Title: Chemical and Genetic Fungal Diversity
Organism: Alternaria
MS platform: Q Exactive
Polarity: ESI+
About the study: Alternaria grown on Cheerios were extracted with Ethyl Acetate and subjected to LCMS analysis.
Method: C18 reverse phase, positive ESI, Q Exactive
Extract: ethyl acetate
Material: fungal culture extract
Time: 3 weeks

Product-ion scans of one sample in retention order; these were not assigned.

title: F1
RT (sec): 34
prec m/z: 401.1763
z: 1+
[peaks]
151.0727:129
173.0550:16
215.1254:20
217.0804:26
247.1672:16
249.1070:109
337.1224:47
369.1492:497
370.1516:47
401.1756:1000

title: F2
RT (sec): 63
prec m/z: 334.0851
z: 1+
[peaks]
158.9740:116
176.9844:52
224.0367:22
252.0307:69
269.0124:29
270.0424:848
271.0449:77
288.0530:950
289.0557:75
293.0583:1000
294.0613:98
311.0690:262
312.0732:23
334.0844:55

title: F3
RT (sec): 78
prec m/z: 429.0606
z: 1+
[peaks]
56.9651:203
166.0174:24
184.0282:70
190.0171:43
208.0282:407
214.1076:36
226.0387:1000
227.0421:52
231.0447:22
244.0492:78
249.0544:41
252.0179:65
270.0279:38
272.0809:40
299.0701:24
341.0806:67
359.0922:29

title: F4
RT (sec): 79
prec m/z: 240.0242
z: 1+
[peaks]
57.0702:29
70.0652:27
89.0598:23
95.0855:21
111.0805:20
125.0234:48
125.0598:36
139.0391:42
139.0755:32
142.0500:46
153.0911:112
154.0238:27
180.1020:43
181.0858:64
196.0347:72
198.1126:1000
199.1159:180
240.0243:23

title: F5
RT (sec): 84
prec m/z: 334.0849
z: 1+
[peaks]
158.9740:102
176.9845:50
252.0308:78
270.0424:755
271.0446:55
288.0530:831
289.0555:63
293.0583:1000
294.0614:90
299.0351:22
311.0689:235
312.0728:24
334.0849:63

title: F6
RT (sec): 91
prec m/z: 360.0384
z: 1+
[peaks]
116.1069:32
123.1168:30
151.0727:30
165.0887:42
216.1233:30
257.0902:100
272.0809:25
319.1940:31
337.2052:37
360.0383:1000

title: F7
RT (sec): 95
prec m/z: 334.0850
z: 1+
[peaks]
158.9740:105
176.9846:50
224.0368:21
252.0310:79
269.0116:26
270.0424:825
271.0450:59
283.0128:28
287.0354:62
288.0530:886
289.0562:63
291.1813:25
293.0584:1000
294.0616:97
299.0345:57
311.0688:249
312.0721:23
334.0849:65

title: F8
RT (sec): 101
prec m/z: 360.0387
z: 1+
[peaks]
116.1071:29
216.1235:32
257.0896:77
264.0585:24
272.0806:20
360.0382:1000

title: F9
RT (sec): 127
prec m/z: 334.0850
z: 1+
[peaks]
158.9740:126
176.9847:54
252.0311:82
269.0105:39
270.0425:880
271.0449:60
288.0531:963
289.0560:69
293.0584:1000
294.0618:73
311.0690:243
334.0851:64

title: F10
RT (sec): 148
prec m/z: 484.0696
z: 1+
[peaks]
131.0493:87
133.0650:63
135.0441:662
136.0476:33
204.9948:623
205.9970:44
206.9740:71
208.9897:31
218.9742:140
220.9897:82
223.0054:176
236.9849:99
239.0001:43
246.0216:33
248.9845:45
266.9943:63
291.0467:33
301.0319:56
319.0414:1000
320.0444:132
321.0217:40
337.0522:46
339.0329:36
381.0415:192
382.0457:32
443.0423:324
461.0532:96
484.0691:36

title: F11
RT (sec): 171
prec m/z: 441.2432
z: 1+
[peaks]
139.0727:50
141.0885:22
151.0728:366
153.0884:800
154.0917:25
163.0727:121
165.0884:776
166.0928:31
177.0883:54
181.0834:161
183.0991:647
184.1030:27
193.0837:36
195.0991:1000
196.1025:52
197.1147:55
207.0989:40
209.1145:56
213.1091:24
215.1253:79
225.1099:34
227.1252:152
239.1251:31
345.1641:291
346.1660:22
377.1902:61
409.2175:44

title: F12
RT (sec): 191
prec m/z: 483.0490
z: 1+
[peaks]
139.0752:22
151.0728:63
163.0728:53
165.0885:74
184.0970:299
185.1004:37
195.0990:102
225.1093:39
227.1252:24
239.1247:24
252.1207:79
254.1363:121
258.0650:34
347.0657:1000
348.0688:96
417.0702:47
465.0383:37
483.0489:691

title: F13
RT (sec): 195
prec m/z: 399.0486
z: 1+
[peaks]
110.0271:12
263.0590:10
299.1000:17
303.0289:15
339.0273:395
340.0304:38
399.0484:1000

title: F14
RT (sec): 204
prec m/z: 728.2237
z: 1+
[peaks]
81.0700:43
313.0608:44
353.0919:225
354.0941:21
360.0416:25
377.0455:32
378.0507:532
379.0533:62
385.0606:71
387.0029:35
401.0562:22
403.0712:48
420.0979:1000
421.1007:136
429.0504:341
430.0547:60
447.0612:87
448.0673:23
545.1348:198
546.1377:34

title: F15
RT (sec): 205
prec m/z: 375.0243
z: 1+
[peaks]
70.0652:9
81.0701:10
84.0808:10
86.0965:24
142.0497:12
151.0393:25
151.0730:9
165.0895:10
170.0597:10
173.0208:13
184.0759:11
191.0699:11
225.1598:10
226.1634:11
229.0967:9
250.9720:238
251.9750:16
254.1574:10
314.1857:10
332.1192:13
333.1183:56
334.1230:9
335.0327:30
346.2052:20
357.1354:26
358.0395:10
358.1309:9
375.0244:1000

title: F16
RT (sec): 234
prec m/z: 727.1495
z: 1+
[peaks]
215.0704:179
229.0862:168
239.0701:65
257.0810:1000
258.0844:86
272.0810:165
273.0836:77
275.0915:510
287.0703:484
288.0754:79
293.1021:196
315.0653:465
316.0723:381
317.0793:220
343.0419:106
371.0371:335
372.0406:63
373.0519:75
389.0478:107
399.0319:300
400.0363:63
401.0474:135
417.0427:200
433.1642:155
434.1672:193
435.0533:602
436.0562:75
691.1270:60

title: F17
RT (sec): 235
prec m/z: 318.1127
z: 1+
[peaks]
211.0640:23
229.0748:22
236.0583:36
254.0698:154
272.0807:1000
273.0840:71
277.0855:23
290.0912:255
291.0943:20
295.0964:105

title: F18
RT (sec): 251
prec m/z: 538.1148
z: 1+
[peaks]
178.0840:318
208.0404:278
209.0482:186
210.0556:27
252.0668:41
265.0471:34
293.0421:45
297.0193:23
309.0373:36
310.0448:244
311.0524:299
312.0564:28
353.0628:29
425.0179:36
478.0927:43
481.0819:21
494.1254:33
496.1039:1000
497.1071:148
538.1146:157

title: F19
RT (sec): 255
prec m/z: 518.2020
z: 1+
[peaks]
86.0965:58
151.0728:32
153.0906:40
156.1021:30
181.0860:23
198.1126:535
199.1161:34
215.0705:20
217.0859:45
231.0650:28
235.0967:30
243.0653:1000
244.0688:87
261.0759:127
271.0595:23
277.1060:20
289.0709:87
290.0744:52
291.0771:27
303.0498:71
303.0863:71
317.0295:24
431.1356:25
432.1317:38
458.1113:28
475.1260:22
476.1222:51

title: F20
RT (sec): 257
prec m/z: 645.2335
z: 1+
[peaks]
278.9824:20
334.9960:27
336.0040:158
345.0166:65
350.0560:26
374.0560:47
392.0665:978
393.0692:106
448.1291:1000
449.1321:135

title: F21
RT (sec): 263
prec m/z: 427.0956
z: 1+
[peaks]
81.0700:39
85.0648:44
86.0965:208
263.0005:90
264.9796:469
265.9827:39
281.0083:39
282.9900:165
287.9955:255
290.9953:48
299.0341:55
302.9957:59
315.0533:42
317.0468:89
327.0312:299
328.0342:38
335.0785:125
345.0418:235
363.0525:180
368.0577:42
381.0630:347
382.0655:46
386.0686:926
387.0716:125
404.0791:1000
405.0820:148
409.2710:56
427.0965:357

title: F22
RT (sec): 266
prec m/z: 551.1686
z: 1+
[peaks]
81.0711:20
86.0612:191
95.0868:33
115.0867:67
118.0322:96
120.0479:38
123.0805:27
142.0864:21
147.0587:28
148.0668:24
151.0729:24
184.0983:23
273.0403:64
273.0758:23
287.0009:111
305.0115:566
306.0151:55
307.0276:28
333.0428:358
334.0461:37
350.0691:161
392.0793:38
404.0799:41
421.1064:1000
422.1096:117
510.0798:35
533.1625:170
534.1694:26

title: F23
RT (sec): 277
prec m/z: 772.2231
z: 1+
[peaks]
198.1127:68
245.0445:177
295.0603:272
315.0502:80
354.1678:148
355.1712:145
357.1791:432
358.1813:64
437.2160:293
438.2182:83
439.1206:177
439.2317:1000
440.2343:302
441.2380:75
448.1293:65
451.1190:76
457.1283:468
458.1319:93
467.1123:368
468.1173:76
469.1281:221
485.1234:624
486.1271:136
503.1338:118
513.1182:202
529.1135:73
557.1078:71
575.1180:88

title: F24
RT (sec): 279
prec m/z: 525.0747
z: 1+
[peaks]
198.1126:16
235.0597:14
272.0918:22
282.0760:39
295.0847:17
296.0917:36
300.0885:20
315.1107:19
326.0478:25
346.9844:44
347.9915:32
363.9874:123
364.9942:51
386.0129:18
387.0042:14
399.0043:39
404.0193:23
412.9941:76
425.9897:28
426.9977:23
429.9987:36
441.0150:20
454.0222:16
468.0004:53
469.0090:618
470.0120:80
496.0333:17
525.0720:1000

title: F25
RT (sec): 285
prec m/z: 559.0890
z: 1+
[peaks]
191.0704:202
203.0703:125
219.0653:242
221.0446:244
241.0862:220
243.0653:515
257.0809:204
267.0652:180
269.0811:127
271.0601:151
272.0678:364
273.0752:205
281.0809:175
285.0757:205
287.0915:154
297.0753:109
309.0757:248
313.0710:191
323.0549:1000
469.1288:442
485.1258:128
495.1114:120
497.1258:274
513.0849:163
513.1201:145
515.1368:189
531.0900:202
541.1156:476

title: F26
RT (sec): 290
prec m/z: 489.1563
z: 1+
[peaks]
180.1019:20
278.9823:37
334.9958:37
336.0038:203
345.0167:97
350.0556:41
374.0559:57
391.0582:30
392.0663:1000
393.0691:125
419.0900:20
448.1288:750
449.1320:120

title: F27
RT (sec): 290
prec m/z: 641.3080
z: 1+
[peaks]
153.0910:48
181.0860:33
198.1126:1000
199.1160:52
267.1019:47
276.1230:28
285.1122:67
304.1179:33
313.1071:50
322.1281:24
398.1962:44
426.1912:220
427.1944:32
444.2018:145

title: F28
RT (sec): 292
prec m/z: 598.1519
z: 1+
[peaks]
219.0651:24
231.0651:30
243.0652:419
244.0689:34
245.0445:31
247.0604:41
255.0651:24
257.0445:23
261.0766:30
271.0602:220
272.0646:21
273.0759:26
275.0552:137
293.0660:74
298.0714:25
421.0481:27
505.1067:1000
506.1098:161
523.1172:893
524.1202:141
563.1186:75
579.1506:27

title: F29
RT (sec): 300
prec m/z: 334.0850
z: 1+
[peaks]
95.0856:24
158.9740:82
176.9846:41
252.0309:63
257.0810:152
270.0425:623
271.0454:46
275.0916:24
288.0531:596
289.0556:47
292.9924:25
293.0583:1000
293.9934:34
294.0611:97
311.0689:202
334.0832:396

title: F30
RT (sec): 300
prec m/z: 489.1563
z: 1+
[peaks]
278.9824:36
334.9959:32
336.0039:206
345.0166:97
350.0556:39
374.0559:58
391.0582:30
392.0663:1000
393.0693:125
419.0898:21
448.1289:735
449.1321:104

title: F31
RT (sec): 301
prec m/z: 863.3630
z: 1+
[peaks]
227.1796:23
332.0820:38
334.9955:21
336.0041:138
345.0169:52
350.0559:33
374.0565:37
392.0667:1000
393.0693:114
394.0452:50
395.0512:20
419.0915:22
425.1282:62
438.2249:36
448.1296:990
449.1332:137
469.1547:123
534.1924:35
549.2299:25
561.2122:34
576.2280:100
577.2320:24
604.2237:147
605.2272:34
622.2334:165
623.2369:48
666.2603:141
667.2632:38

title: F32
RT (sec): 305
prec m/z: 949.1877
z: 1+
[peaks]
81.0699:57
95.0856:49
123.0805:47
167.0339:27
270.0427:31
291.1228:32
297.0115:39
344.0340:42
362.0452:60
371.0122:46
375.0749:30
387.0037:82
388.9825:28
392.0666:30
427.0711:73
428.0810:25
443.0662:426
444.0704:52
445.0446:34
448.1292:25
523.0886:69
541.1401:1000
542.1447:207
559.1495:62
575.1272:36
589.1426:48
597.0745:33
632.0963:32

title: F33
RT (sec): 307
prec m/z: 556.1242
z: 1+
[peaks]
239.0703:55
245.0445:107
247.0602:41
282.0522:66
283.0602:148
307.0601:237
311.0551:113
448.1190:46
451.1068:44
461.0900:30
465.0971:30
466.1285:53
467.1147:50
476.1130:138
479.0997:57
483.1134:32
492.1083:55
493.0931:35
494.1241:111
495.1053:93
497.0859:36
511.1035:45
515.2976:44
520.1026:40
521.0889:50
538.1138:1000
539.1047:388
556.1235:68

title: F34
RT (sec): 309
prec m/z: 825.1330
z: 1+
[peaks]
392.0667:206
441.0147:131
448.1309:198
469.0835:110
494.0959:133
497.0787:475
498.0852:129
507.0976:184
528.0519:135
540.0499:116
541.0359:68
556.0452:246
557.0491:70
558.0608:74
566.0291:103
584.0398:151
602.0513:87
646.0400:436
647.0430:107
669.0560:127
717.1288:90
735.1401:87
737.1544:69
745.1235:115
763.1333:329
764.1384:105
781.1439:226
825.1348:1000

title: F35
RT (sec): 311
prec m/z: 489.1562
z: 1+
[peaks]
278.9824:34
334.9957:33
336.0039:198
345.0166:96
350.0558:39
374.0559:58
391.0584:27
392.0664:1000
393.0693:114
419.0899:21
448.1290:742
449.1321:103

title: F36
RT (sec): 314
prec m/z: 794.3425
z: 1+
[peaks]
109.1011:29
145.1012:20
188.1562:40
307.0137:430
308.0168:40
334.0746:24
335.0086:256
336.0058:94
345.0154:29
362.0676:23
363.0760:129
374.0582:23
381.0858:22
390.0728:27
391.0712:1000
392.0682:655
393.0697:68
409.0818:81
419.1757:28
432.0977:171
433.1005:35
439.1802:43
448.1290:583
449.1322:84
510.1566:23
579.2277:845
580.2309:193
597.2386:70

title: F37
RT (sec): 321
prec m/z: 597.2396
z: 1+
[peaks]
187.1485:54
217.0497:103
219.0653:77
235.0604:52
243.0650:186
263.0549:58
270.0425:64
271.0609:110
273.0756:69
283.0606:84
291.0502:71
301.0710:59
307.0138:758
308.0170:58
334.0747:54
335.0088:434
363.0764:181
391.0714:1000
392.0772:268
409.0816:76
432.0980:215
457.1913:74
538.1152:104
556.1226:49
561.2181:111
563.1203:75
579.2273:209
597.2387:513

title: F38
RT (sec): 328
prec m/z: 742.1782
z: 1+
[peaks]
265.0474:31
273.0752:23
294.0501:1000
295.0534:107
362.0081:25
466.0219:26
467.0300:272
468.0330:37
523.0931:923
524.0960:188
742.1796:26

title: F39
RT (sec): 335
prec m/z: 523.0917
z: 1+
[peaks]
233.0447:15
295.0842:13
328.0017:11
343.9949:13
345.0056:37
346.0130:30
362.0083:112
363.0149:37
385.0252:14
397.0253:35
402.0400:22
411.0144:65
424.0116:24
425.0167:14
428.0193:35
438.0259:12
439.0353:23
452.0433:13
466.0219:49
467.0298:552
468.0330:65
477.1120:13
494.0525:15
505.1063:89
506.1085:13
523.0929:1000

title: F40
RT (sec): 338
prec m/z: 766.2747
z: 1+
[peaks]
336.0041:128
345.0168:50
350.0566:21
374.0558:34
392.0666:912
393.0696:112
448.1292:1000
449.1320:146
496.1797:23
524.1743:26
525.1812:88
569.1705:167
570.1742:36

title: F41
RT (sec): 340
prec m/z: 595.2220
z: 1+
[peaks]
147.1167:51
187.1483:22
243.0649:23
271.0970:24
273.0762:46
288.0533:27
289.1069:57
307.0137:543
308.0168:36
334.0371:26
334.0742:45
335.0087:294
336.0116:32
362.0684:33
363.0763:126
364.0830:28
369.1131:26
372.1242:26
380.1136:25
391.0712:649
392.0771:154
398.1193:62
409.0827:52
432.0980:132
455.1764:31
561.1744:35
566.2211:43
595.2227:1000

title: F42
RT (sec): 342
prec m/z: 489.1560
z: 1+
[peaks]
278.9823:35
334.9956:32
336.0038:215
345.0164:96
350.0555:41
374.0558:57
392.0663:1000
393.0691:121
419.0898:21
448.1288:816
449.1318:118

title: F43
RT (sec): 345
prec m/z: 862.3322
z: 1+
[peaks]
119.0856:113
212.9721:29
230.9825:32
287.0450:24
311.0451:228
312.0493:28
325.0606:28
336.0042:131
337.0608:39
345.0166:49
349.0598:23
350.0564:20
353.0547:26
374.0562:36
387.1113:21
392.0666:977
393.0692:107
397.0820:46
419.0931:21
448.1292:1000
449.1324:136
531.1554:47

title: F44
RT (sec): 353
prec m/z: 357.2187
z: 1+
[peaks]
214.1076:13
235.1234:11
329.0742:14
340.1805:23
341.1863:17
357.2157:1000

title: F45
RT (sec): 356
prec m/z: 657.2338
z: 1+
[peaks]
334.9953:20
336.0039:121
345.0164:53
374.0560:41
392.0665:925
393.0691:94
405.0733:20
419.0902:22
448.1290:1000
449.1323:122
460.1288:58
461.1346:22
640.1266:23
657.2355:48

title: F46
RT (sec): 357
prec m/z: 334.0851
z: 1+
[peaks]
149.0598:21
150.0633:21
158.9740:87
176.9846:39
252.0309:67
257.0809:53
270.0425:619
271.0452:46
288.0531:618
289.0553:50
293.0583:1000
294.0612:92
311.0689:215
334.0846:392

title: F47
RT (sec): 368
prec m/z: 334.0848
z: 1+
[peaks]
95.0856:27
107.0856:25
109.1013:42
110.1045:22
121.1013:20
158.9741:87
176.9847:42
252.0311:68
257.0810:68
270.0425:625
271.0453:47
288.0532:637
289.0555:49
293.0585:1000
294.0612:98
311.0691:207
312.0714:21
315.2252:34
334.0847:398

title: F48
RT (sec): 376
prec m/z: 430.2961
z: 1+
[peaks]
85.0648:133
95.0493:62
97.0649:1000
98.0681:83
109.0649:390
113.0597:127
119.0856:77
145.1012:95
159.1167:67
161.1325:146
170.1176:128
173.1325:330
182.1178:101
214.1075:432
251.1794:82
253.1952:139
269.1901:742
270.1935:223
271.2058:296
353.2475:331
354.2509:129
381.2787:62
393.2788:119
394.2776:115
411.2892:208
412.2863:434
413.3006:135
430.3025:609

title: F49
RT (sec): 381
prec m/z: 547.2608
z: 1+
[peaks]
55.9348:117
72.9373:64
90.9476:58
151.9767:54
231.0655:55
243.0652:166
250.1046:55
255.0662:61
257.0450:48
270.0421:62
271.0614:57
272.0695:67
273.0746:78
276.0828:52
278.0968:235
279.1033:56
288.0529:82
303.1045:53
328.1122:52
330.1275:162
332.1434:1000
333.1502:369
351.1614:428
372.1231:74
373.1697:168
475.2007:103
529.1083:49
529.2499:88

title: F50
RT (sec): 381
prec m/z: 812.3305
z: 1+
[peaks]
336.0038:102
345.0163:31
374.0556:23
391.0578:42
392.0666:683
393.0703:101
405.0741:70
419.0893:290
420.0919:36
447.1262:21
448.1292:1000
449.1329:173
461.1377:50
489.1566:29
506.1245:34
507.1288:36
615.2236:167
616.2267:41

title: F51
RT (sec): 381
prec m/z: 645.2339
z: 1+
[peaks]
278.9827:22
336.0040:166
345.0163:64
350.0551:26
374.0561:52
392.0667:1000
393.0688:112
419.0900:22
448.1293:889
449.1318:125
